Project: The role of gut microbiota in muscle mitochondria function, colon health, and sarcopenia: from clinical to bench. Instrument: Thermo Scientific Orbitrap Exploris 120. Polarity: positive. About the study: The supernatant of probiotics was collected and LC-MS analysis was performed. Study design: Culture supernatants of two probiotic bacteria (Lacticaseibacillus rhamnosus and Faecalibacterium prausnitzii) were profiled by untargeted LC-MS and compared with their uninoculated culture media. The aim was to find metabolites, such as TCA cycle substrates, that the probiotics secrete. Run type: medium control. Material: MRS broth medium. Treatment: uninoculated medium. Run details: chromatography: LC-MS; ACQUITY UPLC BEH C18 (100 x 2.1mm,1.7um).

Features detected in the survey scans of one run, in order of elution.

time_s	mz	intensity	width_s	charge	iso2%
207	1019.5	5.8e5	3	-	-
208	410.0	7.8e6	3	1	-
208	574.0	7.8e6	3	1	-
208	492.0	7.7e6	3	1	-
208	656.0	5.4e6	3	1	-
208	738.0	4.5e6	3	1	-
208	176.0	4.5e6	3	-	-
208	808.9	3.9e6	4	1	-
208	644.9	3.6e6	5	-	-
208	820.1	2.5e6	3	-	-
208	154.1	2.2e6	5	-	-
208	744.5	2.1e6	3	-	-
208	650.5	2.1e6	3	-	-
208	597.5	2.0e6	3	-	-
208	556.5	1.9e6	3	-	-
208	703.5	1.8e6	5	-	-
208	814.5	1.8e6	3	-	-
208	679.5	1.7e6	4	-	-
208	579.0	1.7e6	5	-	-
208	902.1	1.6e6	3	-	-
208	662.5	1.6e6	4	-	-
208	785.5	1.5e6	4	-	-
208	550.9	1.5e6	4	-	-
208	826.5	1.5e6	3	-	-
208	539.5	1.5e6	3	-	-
208	509.9	1.4e6	5	-	-
208	761.5	1.4e6	5	-	-
208	855.5	1.4e6	3	-	-
208	715.5	1.3e6	5	-	-
208	621.5	1.2e6	3	-	-
208	136.0	1.2e6	4	-	-
208	638.5	1.2e6	4	-	-
208	803.0	1.1e6	3	-	-
208	720.5	1.1e6	3	-	-
208	258.0	1.0e6	3	-	-
208	797.5	1.0e6	3	-	-
208	756.4	1.0e6	4	-	-
208	896.5	1.0e6	5	-	-
208	949.5	9.6e5	3	-	-
208	661.0	8.7e5	5	-	-
